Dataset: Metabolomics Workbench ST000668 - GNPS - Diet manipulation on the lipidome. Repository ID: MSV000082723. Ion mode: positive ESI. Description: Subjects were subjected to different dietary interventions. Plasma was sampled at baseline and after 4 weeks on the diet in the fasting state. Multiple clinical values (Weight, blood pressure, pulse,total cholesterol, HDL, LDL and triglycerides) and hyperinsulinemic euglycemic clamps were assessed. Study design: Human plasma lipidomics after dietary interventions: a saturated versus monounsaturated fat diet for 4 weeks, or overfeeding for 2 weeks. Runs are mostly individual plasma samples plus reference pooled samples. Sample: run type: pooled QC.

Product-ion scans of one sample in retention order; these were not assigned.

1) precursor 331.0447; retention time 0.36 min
above 20% of base peak: 162.1118. 5-20%: 96.9226; 180.0853; 98.9190; 191.0378; 145.0517; 162.0772. below 5%: 181.0248; 198.0961.

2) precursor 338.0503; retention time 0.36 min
above 20% of base peak: 162.1127. 5-20%: 180.0824; 198.0968; 330.7543; 162.0462; 256.0151. below 5%: 220.0305; 331.2079; 164.0247; 162.0527.

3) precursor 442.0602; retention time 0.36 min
above 20% of base peak: 162.1123; 162.0527. 5-20%: 331.0538; 214.8402; 198.0931; 112.8973; 198.1155; 136.9400; 330.7541; 181.0206; 160.0334; 276.9011; 255.1521. below 5%: 174.0601; 162.0450; 154.8786; 280.0937; 277.9084; 220.0368; 214.8609.

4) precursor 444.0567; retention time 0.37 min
above 20% of base peak: 162.1121. 5-20%: 174.0506; 136.9385; 162.0496; 405.9554; 198.0978; 277.9047; 220.0335; 442.1560; 276.9023; 114.8927; 360.0041; 199.0433; 198.0887; 191.0373; 278.8958; 277.9649; 331.1154; 180.0232. below 5%: 212.8414; 180.0885; 166.9469.

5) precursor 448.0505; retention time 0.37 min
above 20% of base peak: 162.1116; 331.1462; 198.0946; 226.0194. 5-20%: 441.8134; 344.0337; 330.7558; 278.8986; 276.8958; 263.9238; 245.9550; 136.9479; 214.8356; 120.0006; 202.9641; 443.9058; 279.9041; 151.9540; 278.9564; 276.9037; 162.0471; 192.0359.

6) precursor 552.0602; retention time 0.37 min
above 20% of base peak: 162.1114; 443.9086; 136.9413; 162.0478; 276.9034; 198.0922; 405.9641; 295.8795. 5-20%: 160.0311; 279.9083; 268.8313; 180.0846; 331.1719; 411.9609; 316.9186; 249.0588; 284.0142; 261.9362; 244.9523; 149.9910; 220.0703; 112.8957.

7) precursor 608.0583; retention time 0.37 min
above 20% of base peak: 162.1107; 411.9626; 136.9390; 443.9154; 292.8753; 198.0965; 208.0132; 260.9264; 276.9059; 469.9403; 442.0789; 112.8959; 284.9742; 218.9409; 244.9542; 241.0757; 278.9014; 186.9936; 551.9477; 268.9968; 160.0335; 195.9709.

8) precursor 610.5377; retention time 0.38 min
above 20% of base peak: 316.9179; 136.9388; 292.8740; 608.9155; 218.9438; 512.8707; 234.9165; 294.8715; 284.9743; 278.9002; 332.8969; 300.9499; 444.9046; 276.9000; 608.7343; 607.9260; 414.8893; 270.8291; 551.9266; 608.2878; 286.9700; 280.8952.

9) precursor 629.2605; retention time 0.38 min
above 20% of base peak: 464.9519; 300.9460; 284.9717; 546.9528; 448.9774; 218.9419; 530.9807; 136.9392; 202.9680. 5-20%: 292.8765; 382.9481; 316.9203; 366.9751; 234.9167; 268.9971; 512.8735; 332.8923; 608.9115; 276.9015; 610.8534; 414.8909. below 5%: 294.8721.

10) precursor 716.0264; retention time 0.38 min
above 20% of base peak: 300.9454; 464.9524; 284.9722; 628.9594; 546.9558; 218.9424; 448.9776; 530.9810; 202.9689; 629.3159. 5-20%: 292.8753; 382.9476; 366.9745; 136.9397; 268.9985; 294.8718; 316.9227; 276.9007; 332.8925; 234.9181; 629.2631; 443.9028.

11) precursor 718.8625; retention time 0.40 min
above 20% of base peak: 284.9719; 530.9827; 718.8641; 448.9780; 292.8764; 202.9682; 300.9466; 538.8862; 318.9187; 554.8584. 5-20%: 268.9982; 302.9438; 456.8819; 276.9017; 218.9422; 316.9197; 366.9753; 400.9231; 278.8995; 236.9143; 234.9173; 186.9943.

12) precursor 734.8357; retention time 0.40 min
above 20% of base peak: 292.8748; 554.8582; 734.8395; 456.8812; 718.8572; 284.9716; 538.8844; 300.9458; 530.9816; 276.9009; 316.9203; 448.9779; 472.8562; 636.8625; 218.9430. 5-20%: 480.9276; 562.9276; 440.9043; 578.9054; 570.8336; 234.9144; 202.9691.

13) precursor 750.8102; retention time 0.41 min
above 20% of base peak: 292.8750; 554.8557; 734.8366; 750.8104; 316.9211; 456.8817; 570.8327; 472.8546; 718.8635; 276.9006; 538.8862; 300.9469; 218.9420; 480.9240; 636.8589. 5-20%: 284.9718; 234.9159; 578.9055; 448.9782; 652.8370; 530.9800; 398.9222.

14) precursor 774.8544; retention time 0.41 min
above 20% of base peak: 774.8561; 316.9196; 594.8756; 496.8993; 578.9017; 760.8796; 480.9273; 300.9453; 676.8777; 218.9420; 398.9222; 414.8975; 234.9171; 580.9023; 332.8924. 5-20%: 318.9179; 750.8085; 512.8713; 554.8577; 498.8963; 292.8760; 482.9252.

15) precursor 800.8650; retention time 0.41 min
above 20% of base peak: 316.9199; 774.8519; 496.8991; 594.8755; 578.9008; 480.9260; 300.9466; 218.9429; 676.8795; 760.8807; 800.8681; 234.9174; 398.9221; 414.8964; 332.8936; 580.9017. 5-20%: 512.8778; 538.8882; 750.8115; 136.9396; 292.8743; 456.8816.

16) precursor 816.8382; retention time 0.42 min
above 20% of base peak: 774.8576; 316.9200; 594.8766; 578.9026; 496.8991; 816.8406; 300.9448; 292.8751; 480.9250; 760.8771; 538.8853; 800.8679; 456.8792; 718.8648; 554.8575; 676.8783; 414.8969; 636.8610; 218.9427; 398.9209; 234.9167; 332.8964.

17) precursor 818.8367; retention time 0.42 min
above 20% of base peak: 316.9186; 774.8506; 816.8359; 578.8982; 292.8746; 594.8738; 496.8982; 300.9438; 818.8386; 718.8561; 480.9246; 676.8774; 538.8820; 800.8647; 554.8560; 276.9025; 636.8541; 218.9423; 234.9160; 398.9217; 332.8920; 562.9253.

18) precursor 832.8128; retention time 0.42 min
above 20% of base peak: 292.8751; 316.9203; 832.8099; 554.8588; 456.8821; 774.8575; 480.9203; 496.9017; 594.8779; 472.8539; 578.9035; 816.8316; 300.9471; 652.8361; 538.8864; 718.8641; 636.8561; 398.9208; 818.8317; 800.8634; 734.8364; 294.8724.

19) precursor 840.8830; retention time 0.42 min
above 20% of base peak: 840.8848; 562.9296; 480.9261; 316.9191; 578.9030; 300.9456; 660.9044; 742.9096; 832.8112; 496.8986; 292.8755. 5-20%: 464.9506; 398.9222; 774.8514; 218.9409; 676.8779; 554.8573; 594.8758; 816.8450; 472.8548; 734.8400; 818.8404.

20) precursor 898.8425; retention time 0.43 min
above 20% of base peak: 840.8864; 316.9195; 300.9445; 480.9243; 562.9260; 578.9009; 660.9056; 742.9032; 496.8984; 398.9190; 464.9472; 218.9429; 832.8195. 5-20%: 898.8459; 676.8762; 554.8560; 292.8761; 234.9155; 734.8309; 594.8781; 816.8338; 644.9266.

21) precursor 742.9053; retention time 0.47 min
above 20% of base peak: 316.9187; 300.9457; 480.9219; 218.9406; 578.8891; 425.1326; 546.9564; 644.9365; 382.9471; 464.9500; 234.9182; 742.9069. 5-20%: 398.9179; 448.9775; 294.8860; 498.8864; 579.3501; 284.9681; 594.8740; 136.9410; 562.9242; 318.9192.

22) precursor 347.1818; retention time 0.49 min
above 20% of base peak: 136.9397; 218.9426; 347.1818; 300.9456. 5-20%: 316.9189; 301.0717; 317.1991; 303.0340; 317.1343; 234.9168; 301.1662; 317.0762; 235.0579; 317.2451. below 5%: 317.0838; 135.0813; 176.8727; 302.9640; 301.0997; 162.1340; 279.1460.

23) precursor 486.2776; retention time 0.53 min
above 20% of base peak: 433.3203; 100.1206; 133.0808; 469.3551; 451.3489; 177.1062; 135.1000. 5-20%: 119.0848; 72.0629.

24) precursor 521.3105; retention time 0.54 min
above 20% of base peak: 521.3073; 500.3770. 5-20%: 483.3491. below 5%: 233.1734; 175.1314; 486.2822; 447.3463; 439.1986; 465.3531; 429.3332; 291.2155; 500.2649; 469.3372; 486.3665.

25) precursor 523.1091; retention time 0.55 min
above 20% of base peak: 521.3066. 5-20%: 425.1340; 500.3771; 483.3499.

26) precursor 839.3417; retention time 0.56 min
above 20% of base peak: 453.1656; 425.1354; 839.3392.

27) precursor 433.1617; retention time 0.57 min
above 20% of base peak: 416.2133; 119.0854; 120.0886; 135.0801. 5-20%: 415.2104; 136.0831; 282.1406; 281.1372.

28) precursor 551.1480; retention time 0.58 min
above 20% of base peak: 502.3123; 453.1649; 473.2617; 460.2659; 415.2110. 5-20%: 437.1894.

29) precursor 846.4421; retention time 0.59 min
above 20% of base peak: 415.2096; 432.2358; 846.4375. 5-20%: 119.0852; 281.1377. below 5%: 135.0800; 397.1998; 295.1167.

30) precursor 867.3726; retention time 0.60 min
above 20% of base peak: 453.1650; 867.3661; 454.5537; 454.7201. 5-20%: 454.8798; 454.0579; 454.4091; 455.0559; 454.3778; 454.0782; 454.2431; 451.7217. below 5%: 437.1916.

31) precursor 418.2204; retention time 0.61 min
above 20% of base peak: 415.2096. 5-20%: 120.0885; 119.0846. below 5%: 121.0911; 135.0807.

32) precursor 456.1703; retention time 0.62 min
above 20% of base peak: 415.2101; 456.1681; 417.2153. below 5%: 418.2247.

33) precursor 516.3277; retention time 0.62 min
above 20% of base peak: 456.1681; 415.2107; 516.3311; 102.1278. 5-20%: 417.2164.

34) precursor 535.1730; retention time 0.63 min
above 20% of base peak: 453.1655; 456.1687; 516.3295; 415.2102. 5-20%: 535.1671; 417.2171. below 5%: 437.1902.

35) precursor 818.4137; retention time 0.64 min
above 20% of base peak: 415.2098; 616.4596; 432.2364; 453.1661. 5-20%: 387.1810; 818.4080; 599.4339; 119.0851; 404.2061; 456.1693; 516.3299. below 5%: 281.1359; 135.0793; 535.1647; 175.1319.

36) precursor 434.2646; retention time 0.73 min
above 20% of base peak: 417.2166; 119.0852. 5-20%: 120.0884; 135.0797; 136.0830; 283.1426. below 5%: 121.0916; 282.1402.

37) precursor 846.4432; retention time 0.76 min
above 20% of base peak: 415.2095; 432.2362; 846.4398. 5-20%: 119.0853; 281.1375. below 5%: 473.2622; 135.0800.

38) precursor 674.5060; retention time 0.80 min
above 20% of base peak: 674.5016; 415.2099. 5-20%: 657.4744; 119.0853; 175.1316. below 5%: 135.0794; 233.1736; 281.1356; 614.1819; 291.2144; 59.0515; 349.2578; 133.0643.

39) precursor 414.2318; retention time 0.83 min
above 20% of base peak: 369.1809; 313.1191; 119.0852; 414.2364; 397.1998. 5-20%: 263.1265; 135.0793; 386.2071; 257.0562; 133.0640. below 5%: 175.0145.

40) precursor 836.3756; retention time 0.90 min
above 20% of base peak: 449.1467; 393.0847. 5-20%: 438.1949; 422.2074; 437.1918; 421.2039; 522.2366; 337.0218; 509.2059; 415.2097. below 5%: 453.1415; 405.1583; 260.9907.

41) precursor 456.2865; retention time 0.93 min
above 20% of base peak: 442.2575; 397.1998. 5-20%: 263.1261; 88.1129; 59.0626. below 5%: 439.3397; 403.3212; 156.1372; 421.3318.

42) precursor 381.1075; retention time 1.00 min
above 20% of base peak: 163.0746; 365.1342; 230.2477; 343.1526. 5-20%: 381.1104. below 5%: 360.1779; 365.2065.

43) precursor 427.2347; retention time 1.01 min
above 20% of base peak: 365.1343; 423.1567; 388.2099; 163.0740; 371.1952; 343.1541; 59.0621; 230.2493; 315.1350; 381.1086. 5-20%: 350.0973; 381.2455; 381.1868; 427.2393; 175.0167; 381.1597; 423.3367; 365.2095; 163.0968; 119.0827; 185.1322; 388.2851.

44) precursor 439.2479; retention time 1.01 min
above 20% of base peak: 133.0649; 365.1370; 251.1266; 423.1543; 388.2171; 430.2563; 381.1149; 119.0841; 163.0747. 5-20%: 427.2379; 343.1509; 423.1725; 230.2494; 388.2768; 371.1987; 261.1157; 315.1346; 413.1901; 427.1453; 427.2935. below 5%: 406.1544; 427.3349.

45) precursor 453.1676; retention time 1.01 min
above 20% of base peak: 453.1660; 365.1333. 5-20%: 423.1534; 430.2531; 251.1279; 133.0625; 381.1101; 388.2138; 439.2005; 427.2339; 371.1965. below 5%: 315.1347; 163.0746; 427.1268; 230.2497; 439.1767; 388.2935; 423.2022; 436.1780; 343.1594; 120.0912; 350.0990.

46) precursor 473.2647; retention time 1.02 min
above 20% of base peak: 453.1657; 59.0629; 473.2628. 5-20%: 365.1358; 423.1521; 430.2569; 251.1279; 439.1976; 388.2097. below 5%: 230.2484; 343.1559.

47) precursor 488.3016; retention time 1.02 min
above 20% of base peak: 453.1648; 473.2607. 5-20%: 365.1339; 423.1571; 430.2516; 488.2958; 439.1938; 119.0845; 371.2014; 251.1265; 473.2954; 381.1072. below 5%: 315.1362; 230.2447; 135.0803; 343.1501; 388.2128; 360.1748; 249.1120; 413.1969.

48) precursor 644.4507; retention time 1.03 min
above 20% of base peak: 453.1657; 502.3137; 230.2466; 515.3138; 473.2628; 457.2594. 5-20%: 644.4446; 423.1585; 365.1325; 430.2586; 261.1105; 488.2969; 263.1282; 161.1314; 484.3104; 515.3914; 439.2386; 488.3467; 388.2101; 515.3650; 427.2328; 371.2027.

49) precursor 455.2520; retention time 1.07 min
above 20% of base peak: 321.2389; 59.0622; 455.2537. 5-20%: 351.1005; 277.0855; 299.2575; 193.0632. below 5%: 319.2240; 351.3156; 351.1999; 351.2725.

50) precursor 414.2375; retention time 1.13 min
above 20% of base peak: 397.1988; 119.0855; 263.1266; 274.2729; 135.0803; 149.0226. 5-20%: 133.0639; 207.1012; 313.1201; 391.1705; 414.2348; 215.1404; 386.2101; 279.1570; 129.0535; 199.1123. below 5%: 279.0902; 191.0687; 157.1004; 369.1820; 171.1170; 341.0913.

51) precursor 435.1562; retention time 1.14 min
above 20% of base peak: 397.2001; 263.1268; 435.1565; 274.2736. 5-20%: 207.1014; 135.0795; 133.0653; 279.1573; 313.1169; 149.0237; 414.2370; 386.2103. below 5%: 201.1254; 391.1617; 199.1109; 391.2895; 391.1862; 373.1770; 161.0963; 341.0935; 171.1160; 149.0967.

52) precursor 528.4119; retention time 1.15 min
above 20% of base peak: 494.3212; 518.3239; 184.0728; 397.1997. 5-20%: 528.4138; 467.3708; 476.3152; 435.1571; 511.3841; 263.1266. below 5%: 442.2567; 484.3802; 518.3742; 500.3145.

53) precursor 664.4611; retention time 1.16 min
above 20% of base peak: 518.3216; 494.3213; 664.4578; 542.3204; 184.0720; 397.2027; 528.4073. 5-20%: 525.1807; 511.3844; 435.1579; 442.2611; 524.3104; 277.2155; 483.2503; 476.3060; 542.3870; 647.4318; 133.0860; 500.3156; 493.3901. below 5%: 467.3617; 542.2017.

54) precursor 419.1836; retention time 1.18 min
above 20% of base peak: 399.2508; 419.1785; 149.0223; 399.3286; 299.1574; 199.0686; 399.2073. 5-20%: 135.0789; 133.0633; 209.0861; 144.0826; 136.0831; 145.0923; 134.0679; 191.0690; 191.0897; 133.0972; 208.1027; 207.1077; 265.1254; 199.1008; 264.1292.

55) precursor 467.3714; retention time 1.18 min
above 20% of base peak: 460.2679; 415.2083; 419.1805; 399.2472; 133.0637; 135.0796; 249.1120. 5-20%: 281.1359; 299.1601; 399.3282; 291.1601; 231.0996; 119.0843; 187.1083; 425.2281; 309.1694; 199.0695; 159.1158; 299.1832. below 5%: 431.3601; 397.2001; 208.1036.

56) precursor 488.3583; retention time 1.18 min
above 20% of base peak: 460.2662; 415.2110; 419.1792; 488.3556; 133.0633; 249.1093; 399.2491; 471.3313; 231.0999. 5-20%: 291.1587; 119.0842; 299.1584; 399.3279; 425.2274; 309.1695; 399.2032; 135.0789; 383.1849; 281.1359; 187.1113; 177.1255; 265.1363.

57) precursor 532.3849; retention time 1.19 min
above 20% of base peak: 520.3372; 184.0721; 532.3834. 5-20%: 415.2098; 488.3554; 419.1815; 515.3580; 460.2673. below 5%: 502.3250; 471.3290.

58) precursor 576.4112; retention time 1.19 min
above 20% of base peak: 568.3350; 184.0718; 520.3371; 576.4066. 5-20%: 532.3867; 559.3773; 515.3574. below 5%: 550.3223; 460.2722; 488.3454; 419.1810; 133.0854.

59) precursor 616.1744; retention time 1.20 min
above 20% of base peak: 568.3358; 520.3361; 616.1737; 184.0725; 576.4059. 5-20%: 532.3843; 559.3892; 550.3299; 557.1569; 502.3207. below 5%: 515.3578; 488.3552; 566.5466; 460.2691; 471.3329.

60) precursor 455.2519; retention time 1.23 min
above 20% of base peak: 397.1987; 59.0624; 444.3282; 427.3015; 399.2487; 315.1790; 263.1279; 207.1017. 5-20%: 455.2526; 299.1627; 423.3207; 399.2087; 199.0723; 301.1394; 217.1207; 165.0912; 277.2165; 321.2405. below 5%: 119.0855; 444.2704; 199.1092; 397.2924.

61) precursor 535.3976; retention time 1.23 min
above 20% of base peak: 535.3982; 397.1986; 427.3063; 339.2526; 444.3304; 455.2511; 399.2505; 263.1269. 5-20%: 315.1763; 399.2065; 301.1425; 207.1074; 423.3346; 455.1689; 455.3760; 292.9832. below 5%: 518.3890; 209.1239; 500.3889; 299.1581; 455.1566; 455.1897.

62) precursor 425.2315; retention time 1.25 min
above 20% of base peak: 133.0643; 135.0780; 398.2061; 398.3269; 136.0832; 207.1022; 264.1267; 208.1032. 5-20%: 291.1578; 158.1037; 134.0666; 263.1339; 134.1051; 218.1209; 144.0936; 159.1133; 157.1003; 200.1134; 145.0991; 119.0823. below 5%: 149.0899; 142.0816.

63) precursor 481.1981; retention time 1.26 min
above 20% of base peak: 398.3277; 398.1988; 481.1991; 133.0639; 135.0798; 264.1269; 398.2163; 207.1005; 208.1060; 425.3521. 5-20%: 136.0827; 159.1143; 263.1259; 145.1008; 425.2249; 157.0986; 172.1288; 291.1572; 149.0934; 237.2102; 143.0814; 146.1015.
